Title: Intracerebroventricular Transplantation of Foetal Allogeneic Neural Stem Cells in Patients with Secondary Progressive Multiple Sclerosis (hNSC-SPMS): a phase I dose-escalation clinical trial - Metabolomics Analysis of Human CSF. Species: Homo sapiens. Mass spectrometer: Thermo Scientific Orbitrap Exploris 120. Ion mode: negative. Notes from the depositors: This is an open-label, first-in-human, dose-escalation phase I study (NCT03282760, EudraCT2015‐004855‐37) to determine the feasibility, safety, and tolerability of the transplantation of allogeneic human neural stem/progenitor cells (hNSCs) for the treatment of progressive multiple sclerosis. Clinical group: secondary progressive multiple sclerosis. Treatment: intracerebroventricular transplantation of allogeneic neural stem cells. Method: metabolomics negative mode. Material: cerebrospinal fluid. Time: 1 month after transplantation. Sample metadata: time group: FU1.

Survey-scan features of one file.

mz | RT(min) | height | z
879.085 | 3.72 | 6.2e5 | 1
824.145 | 3.72 | 5.3e5 | -
825.146 | 3.72 | 4.5e5 | 1
763.148 | 3.72 | 2.4e5 | -
929.133 | 3.72 | 2.1e5 | -
731.121 | 3.72 | 1.5e5 | -
754.103 | 3.72 | 1.3e5 | -
265.148 | 3.72 | 1.1e5 | -
83.025 | 3.72 | 1.0e5 | -
126.965 | 3.73 | 6.1e5 | -
65.015 | 3.73 | 4.7e5 | -
509.064 | 3.73 | 1.3e5 | -
762.150 | 3.73 | 2.5e5 | -
753.102 | 3.73 | 1.3e5 | -
599.060 | 3.73 | 1.1e5 | -
129.019 | 3.73 | 6.4e4 | -
858.093 | 3.73 | 2.8e5 | -
535.413 | 3.73 | 2.2e5 | -
732.067 | 3.73 | 1.3e5 | -
207.106 | 3.73 | 9.9e4 | -
367.243 | 3.73 | 9.6e4 | -
677.449 | 3.73 | 8.2e4 | -
836.132 | 3.73 | 8.0e4 | -
112.999 | 3.73 | 6.6e4 | -
821.116 | 3.74 | 6.6e5 | 1
893.156 | 3.74 | 6.0e5 | 1
803.106 | 3.74 | 4.6e5 | 1
248.080 | 3.74 | 4.1e5 | -
425.185 | 3.74 | 4.0e5 | 1
126.905 | 3.74 | 3.6e5 | -
859.091 | 3.74 | 3.4e5 | 1
256.846 | 3.74 | 3.3e5 | -
857.093 | 3.74 | 3.0e5 | -
611.384 | 3.74 | 2.2e5 | -
930.134 | 3.74 | 2.1e5 | -
241.217 | 3.74 | 1.7e5 | -
731.067 | 3.74 | 1.3e5 | -
611.329 | 3.74 | 1.3e5 | -
297.153 | 3.74 | 1.3e5 | -
372.294 | 3.74 | 1.0e5 | -
449.061 | 3.74 | 1.0e5 | -
257.846 | 3.74 | 9.9e4 | -
453.271 | 3.74 | 9.4e4 | -
118.970 | 3.74 | 9.4e4 | -
222.121 | 3.74 | 9.0e4 | -
547.422 | 3.74 | 7.9e4 | -
300.026 | 3.74 | 7.4e4 | -
835.133 | 3.74 | 7.1e4 | -
507.122 | 3.74 | 6.1e5 | -
87.009 | 3.74 | 4.6e5 | -
285.083 | 3.74 | 2.8e5 | -
166.994 | 3.74 | 2.6e5 | -
371.138 | 3.74 | 1.4e5 | -
93.021 | 3.74 | 1.4e5 | -
351.221 | 3.74 | 1.2e5 | -
683.173 | 3.74 | 9.3e4 | -
187.061 | 3.74 | 9.2e4 | -
201.088 | 3.74 | 8.2e4 | -
417.341 | 3.75 | 6.3e5 | 1
473.385 | 3.75 | 5.7e5 | 1
121.030 | 3.75 | 2.0e5 | -
374.045 | 3.75 | 1.7e5 | -
163.040 | 3.75 | 1.3e5 | -
581.140 | 3.75 | 1.3e5 | -
160.937 | 3.75 | 1.1e5 | -
403.289 | 3.75 | 1.0e5 | -
337.236 | 3.75 | 1.0e5 | -
535.099 | 3.75 | 9.8e4 | -
779.116 | 3.75 | 9.5e4 | -
562.397 | 3.75 | 7.7e4 | -
300.044 | 3.75 | 7.0e4 | -
645.130 | 3.75 | 5.9e5 | -
511.359 | 3.75 | 5.8e5 | -
701.594 | 3.75 | 5.7e5 | 1
593.373 | 3.75 | 4.9e5 | 1
101.024 | 3.75 | 4.4e5 | -
329.288 | 3.75 | 3.8e5 | -
647.127 | 3.75 | 3.4e5 | 1
253.217 | 3.75 | 3.1e5 | 1
269.249 | 3.75 | 1.5e5 | -
607.203 | 3.75 | 1.5e5 | 1
687.579 | 3.75 | 1.5e5 | -
225.008 | 3.75 | 1.4e5 | -
465.308 | 3.75 | 1.4e5 | -
102.020 | 3.75 | 1.3e5 | -
306.197 | 3.75 | 1.3e5 | -
585.528 | 3.75 | 1.3e5 | -
519.104 | 3.75 | 1.2e5 | -
140.986 | 3.75 | 1.2e5 | -
117.056 | 3.75 | 1.2e5 | -
723.091 | 3.75 | 1.2e5 | -
953.122 | 3.75 | 1.2e5 | -
817.158 | 3.75 | 1.1e5 | -
112.015 | 3.75 | 1.0e5 | -
443.141 | 3.75 | 9.3e4 | -
525.201 | 3.75 | 8.7e4 | -
161.100 | 3.75 | 8.4e4 | -
245.103 | 3.75 | 8.1e4 | -
720.151 | 3.75 | 7.6e4 | -
589.336 | 3.75 | 7.1e4 | -
297.120 | 3.75 | 6.7e4 | -
128.035 | 3.76 | 1.1e6 | -
593.122 | 3.76 | 5.6e5 | 1
445.085 | 3.76 | 5.3e5 | -
685.115 | 3.76 | 2.9e5 | 1
281.249 | 3.76 | 2.6e5 | -
449.294 | 3.76 | 2.4e5 | -
170.007 | 3.76 | 2.4e5 | -
129.056 | 3.76 | 2.4e5 | -
403.306 | 3.76 | 2.3e5 | -
94.981 | 3.76 | 2.2e5 | -
149.061 | 3.76 | 2.0e5 | -
159.066 | 3.76 | 1.4e5 | -
371.066 | 3.76 | 1.4e5 | -
516.391 | 3.76 | 1.3e5 | -
509.118 | 3.76 | 1.2e5 | -
131.035 | 3.76 | 1.2e5 | -
722.093 | 3.76 | 9.9e4 | -
653.459 | 3.76 | 9.8e4 | -
227.041 | 3.76 | 9.8e4 | -
579.358 | 3.76 | 9.6e4 | -
679.547 | 3.76 | 9.6e4 | -
156.001 | 3.76 | 9.5e4 | -
201.957 | 3.76 | 9.1e4 | -
300.098 | 3.76 | 8.8e4 | -
617.231 | 3.76 | 8.8e4 | -
159.041 | 3.76 | 8.0e4 | -
419.328 | 3.76 | 7.4e4 | -
177.056 | 3.76 | 7.2e4 | -
705.097 | 3.76 | 7.1e4 | -
569.329 | 3.76 | 6.7e4 | -
347.135 | 3.76 | 6.4e4 | -
276.054 | 3.76 | 6.2e4 | -
103.040 | 3.76 | 1.1e6 | 1
103.004 | 3.76 | 5.1e5 | -
669.175 | 3.76 | 3.4e5 | 1
232.925 | 3.76 | 2.8e5 | -
172.958 | 3.76 | 2.8e5 | -
179.035 | 3.76 | 2.5e5 | -
222.125 | 3.76 | 2.1e5 | -
216.063 | 3.76 | 2.1e5 | -
117.019 | 3.76 | 2.0e5 | -
185.043 | 3.76 | 1.8e5 | -
116.035 | 3.76 | 1.6e5 | -
136.863 | 3.76 | 1.5e5 | -
75.009 | 3.76 | 1.4e5 | -
341.109 | 3.76 | 1.4e5 | -
536.381 | 3.76 | 1.1e5 | -
721.093 | 3.76 | 1.1e5 | -
215.093 | 3.76 | 1.1e5 | -
163.061 | 3.76 | 1.1e5 | -
171.066 | 3.76 | 1.0e5 | -
202.047 | 3.76 | 9.1e4 | -
185.082 | 3.76 | 8.5e4 | -
179.056 | 3.76 | 7.6e4 | -
173.046 | 3.76 | 7.4e4 | -
804.612 | 3.76 | 6.9e4 | -
395.275 | 3.76 | 6.5e4 | -
684.173 | 3.76 | 6.3e4 | -
846.623 | 3.77 | 3.0e5 | 1
92.928 | 3.77 | 2.9e5 | -
174.887 | 3.77 | 2.1e5 | -
147.947 | 3.77 | 2.1e5 | -
818.592 | 3.77 | 1.6e5 | 1
869.675 | 3.77 | 1.4e5 | 1
198.932 | 3.77 | 1.2e5 | -
403.325 | 3.77 | 1.2e5 | -
149.945 | 3.77 | 1.1e5 | -
671.118 | 3.77 | 1.0e5 | -
171.028 | 3.77 | 8.6e4 | -
729.142 | 3.77 | 8.6e4 | -
653.144 | 3.77 | 7.1e4 | -
136.892 | 3.77 | 8.7e5 | -
519.391 | 3.77 | 8.2e5 | 1
351.203 | 3.77 | 4.4e5 | 1
655.159 | 3.77 | 3.7e5 | 1
160.936 | 3.77 | 3.4e5 | -
135.895 | 3.77 | 3.3e5 | -
94.925 | 3.77 | 2.5e5 | -
508.122 | 3.77 | 1.9e5 | -
201.906 | 3.77 | 1.8e5 | -
221.800 | 3.77 | 1.7e5 | -
871.691 | 3.77 | 1.6e5 | 1
447.081 | 3.77 | 1.3e5 | -
161.914 | 3.77 | 1.3e5 | -
137.892 | 3.77 | 9.1e4 | -
743.194 | 3.77 | 8.8e4 | -
371.120 | 3.77 | 7.0e4 | -
822.578 | 3.77 | 6.4e4 | -
521.137 | 3.77 | 1.2e6 | -
173.082 | 3.77 | 2.7e5 | -
187.098 | 3.77 | 2.5e5 | -
446.084 | 3.77 | 1.9e5 | -
223.798 | 3.77 | 1.9e5 | -
212.835 | 3.77 | 1.4e5 | -
145.051 | 3.77 | 1.3e5 | -
214.833 | 3.77 | 1.1e5 | -
170.833 | 3.78 | 1.5e5 | -
100.934 | 3.78 | 8.7e4 | -
210.931 | 3.78 | 8.7e4 | -
208.935 | 3.78 | 2.1e5 | -
225.796 | 3.78 | 1.0e5 | -
504.122 | 3.78 | 6.2e4 | -
201.026 | 3.79 | 1.0e6 | 1
234.976 | 3.79 | 6.0e5 | 1
217.003 | 3.79 | 5.7e5 | -
235.974 | 3.79 | 3.8e5 | -
187.010 | 3.79 | 1.7e5 | -
119.947 | 3.79 | 1.7e5 | -
202.987 | 3.79 | 1.2e5 | -
291.007 | 3.79 | 1.2e5 | -
202.026 | 3.79 | 1.0e5 | -
146.983 | 3.79 | 7.3e4 | -
121.944 | 3.79 | 7.2e4 | -
403.270 | 3.79 | 6.5e4 | -
522.137 | 3.79 | 4.5e5 | -
146.966 | 3.79 | 3.7e5 | -
156.991 | 3.79 | 3.4e5 | -
523.133 | 3.79 | 2.5e5 | -
223.021 | 3.79 | 2.5e5 | -
174.002 | 3.79 | 1.7e5 | -
143.071 | 3.79 | 1.3e5 | -
305.023 | 3.79 | 1.2e5 | -
209.004 | 3.79 | 1.0e5 | -
124.002 | 3.79 | 7.2e4 | -
196.902 | 3.80 | 9.1e5 | -
272.883 | 3.80 | 3.9e5 | -
171.103 | 3.80 | 3.5e5 | -
157.087 | 3.80 | 2.3e5 | -
269.212 | 3.80 | 2.2e5 | -
297.244 | 3.80 | 1.2e5 | -
315.181 | 3.80 | 7.4e4 | -
242.176 | 3.80 | 1.6e5 | -
174.954 | 3.80 | 1.0e5 | -
162.931 | 3.80 | 7.9e4 | -
187.134 | 3.80 | 6.3e4 | -
200.893 | 3.81 | 1.2e6 | -
277.874 | 3.81 | 5.8e5 | -
118.924 | 3.81 | 4.5e5 | -
278.870 | 3.81 | 3.6e5 | -
180.941 | 3.81 | 3.1e5 | -
176.949 | 3.81 | 2.7e5 | -
96.976 | 3.81 | 1.9e5 | -
201.893 | 3.81 | 1.8e5 | -
132.900 | 3.81 | 1.7e5 | -
156.997 | 3.81 | 1.7e5 | -
202.929 | 3.81 | 1.6e5 | -
185.118 | 3.81 | 1.5e5 | -
158.993 | 3.81 | 1.5e5 | -
356.848 | 3.81 | 1.4e5 | 1
311.169 | 3.81 | 1.3e5 | -
360.839 | 3.81 | 1.2e5 | -
199.134 | 3.81 | 8.3e4 | -
100.968 | 3.81 | 8.3e4 | -
416.815 | 3.81 | 8.0e4 | -
279.870 | 3.81 | 7.2e4 | -
96.960 | 3.81 | 1.2e6 | -
136.892 | 3.81 | 1.0e6 | -
98.972 | 3.81 | 9.2e5 | -
178.945 | 3.81 | 5.0e5 | -
135.895 | 3.81 | 3.7e5 | -
137.892 | 3.81 | 1.5e5 | -
122.072 | 3.81 | 1.5e5 | -
213.150 | 3.81 | 1.4e5 | -
436.821 | 3.81 | 1.0e5 | -
216.909 | 3.81 | 9.4e4 | -
260.873 | 3.81 | 8.8e4 | -
244.939 | 3.81 | 8.8e4 | -
238.892 | 3.81 | 8.6e4 | -
240.908 | 3.81 | 8.4e4 | -
161.914 | 3.81 | 8.0e4 | -
524.134 | 3.81 | 7.7e4 | -
372.862 | 3.81 | 7.3e4 | -
320.881 | 3.81 | 6.6e4 | -
318.885 | 3.81 | 6.6e4 | -
158.925 | 3.81 | 6.4e4 | -
173.009 | 3.81 | 6.3e4 | -
238.912 | 3.82 | 2.6e5 | -
236.916 | 3.82 | 2.6e5 | -
290.903 | 3.82 | 1.3e5 | -
316.890 | 3.82 | 9.9e4 | -
292.900 | 3.82 | 7.8e4 | -
317.922 | 3.82 | 6.5e4 | -
257.176 | 3.82 | 5.1e5 | -
157.123 | 3.82 | 4.1e5 | 1
352.856 | 3.82 | 3.0e5 | 1
340.796 | 3.82 | 9.7e4 | -
256.922 | 3.82 | 7.0e4 | -
325.184 | 3.82 | 6.8e4 | -
258.918 | 3.82 | 6.4e4 | -
88.988 | 3.82 | 4.2e5 | -
238.870 | 3.82 | 1.6e5 | -
236.870 | 3.82 | 8.1e4 | -
171.139 | 3.83 | 4.5e5 | 1
240.871 | 3.83 | 2.4e5 | -
162.893 | 3.83 | 1.6e5 | -
339.003 | 3.83 | 8.0e4 | -
237.871 | 3.83 | 1.5e5 | 1
234.872 | 3.83 | 1.3e5 | -
205.867 | 3.83 | 6.2e4 | -
130.931 | 3.84 | 3.5e5 | -
132.929 | 3.84 | 1.8e5 | -
271.228 | 3.84 | 9.8e4 | -
185.155 | 3.84 | 1.5e5 | -
242.873 | 3.84 | 8.7e4 | -
154.947 | 3.84 | 7.9e4 | -
114.936 | 3.85 | 5.0e5 | -
176.895 | 3.86 | 6.8e4 | -
199.170 | 3.86 | 2.0e5 | -
204.971 | 3.86 | 9.9e4 | -
118.927 | 3.87 | 1.8e5 | -
130.931 | 3.87 | 2.9e5 | -
116.934 | 3.87 | 2.3e5 | -
213.186 | 3.87 | 1.1e5 | -
379.252 | 3.88 | 7.4e4 | -
383.190 | 3.89 | 1.8e5 | 1
225.186 | 3.89 | 1.2e5 | -
329.270 | 3.89 | 8.4e4 | -
149.010 | 3.90 | 2.5e5 | -
328.984 | 3.90 | 6.2e4 | -
103.004 | 3.90 | 3.0e5 | -
118.918 | 3.90 | 6.3e4 | -
272.883 | 3.91 | 4.5e5 | -
82.954 | 3.91 | 7.0e4 | -
192.911 | 3.91 | 2.1e5 | -
273.883 | 3.92 | 9.8e4 | -
227.202 | 3.92 | 2.6e5 | 1
96.960 | 3.93 | 3.4e5 | -
195.906 | 3.93 | 5.6e5 | 1
133.014 | 3.93 | 6.4e4 | -
96.960 | 3.96 | 3.5e5 | -
244.939 | 3.99 | 8.0e4 | -
294.831 | 4.00 | 1.2e5 | 1
96.970 | 4.00 | 3.5e5 | -
389.077 | 4.00 | 9.0e4 | -
216.854 | 4.02 | 3.4e5 | -
191.020 | 4.02 | 3.3e5 | -
161.100 | 4.02 | 1.2e5 | -
217.854 | 4.02 | 8.7e4 | -
167.038 | 4.03 | 1.4e5 | -
78.959 | 4.03 | 8.7e4 | -
149.010 | 4.04 | 2.0e5 | -
256.846 | 4.04 | 1.7e5 | -
149.010 | 4.09 | 2.0e5 | -
314.082 | 4.11 | 7.6e4 | -
270.942 | 4.16 | 1.1e5 | -
100.986 | 4.17 | 1.2e5 | -
182.989 | 4.17 | 7.7e4 | -
228.932 | 4.17 | 7.5e4 | -
368.977 | 4.17 | 7.4e4 | -
204.971 | 4.17 | 2.7e5 | -
246.981 | 4.17 | 2.1e5 | 1
286.974 | 4.17 | 1.4e5 | -
328.984 | 4.17 | 8.8e4 | -
392.938 | 4.17 | 8.1e4 | -
458.910 | 4.17 | 7.4e4 | -
434.949 | 4.17 | 6.5e4 | -
181.009 | 4.18 | 2.1e5 | -
352.945 | 4.18 | 1.1e5 | -
310.935 | 4.18 | 9.9e4 | -
162.960 | 4.18 | 8.0e4 | -
116.972 | 4.18 | 2.3e5 | -
176.984 | 4.19 | 9.2e4 | -
74.025 | 4.20 | 1.4e5 | -
96.970 | 4.22 | 2.0e5 | -
389.309 | 4.26 | 1.1e5 | -
167.038 | 4.27 | 1.2e5 | -
106.041 | 4.29 | 1.3e5 | -
149.010 | 4.29 | 1.6e5 | -
98.025 | 4.31 | 1.2e5 | -
109.041 | 4.34 | 1.1e5 | -
314.082 | 4.35 | 6.4e4 | -
93.021 | 4.36 | 1.3e5 | -
93.021 | 4.39 | 1.2e5 | -
98.025 | 4.50 | 1.6e5 | -
389.309 | 4.51 | 8.7e4 | -
109.041 | 4.58 | 7.7e4 | -
68.014 | 4.61 | 1.7e5 | -
93.021 | 4.62 | 1.2e5 | -
156.895 | 4.62 | 8.3e4 | -
162.893 | 4.63 | 1.4e5 | -
118.927 | 4.65 | 8.9e4 | -
93.021 | 4.66 | 1.2e5 | -
114.934 | 4.69 | 1.4e5 | -
93.021 | 4.71 | 1.2e5 | -
114.934 | 4.72 | 1.4e5 | -
93.021 | 4.72 | 1.2e5 | -
114.934 | 4.79 | 1.5e5 | -
187.010 | 4.81 | 1.1e5 | -
93.021 | 4.87 | 1.2e5 | -
389.309 | 4.89 | 6.1e4 | -
93.021 | 4.90 | 1.1e5 | -
93.021 | 4.93 | 1.1e5 | -
187.010 | 4.99 | 1.3e5 | -
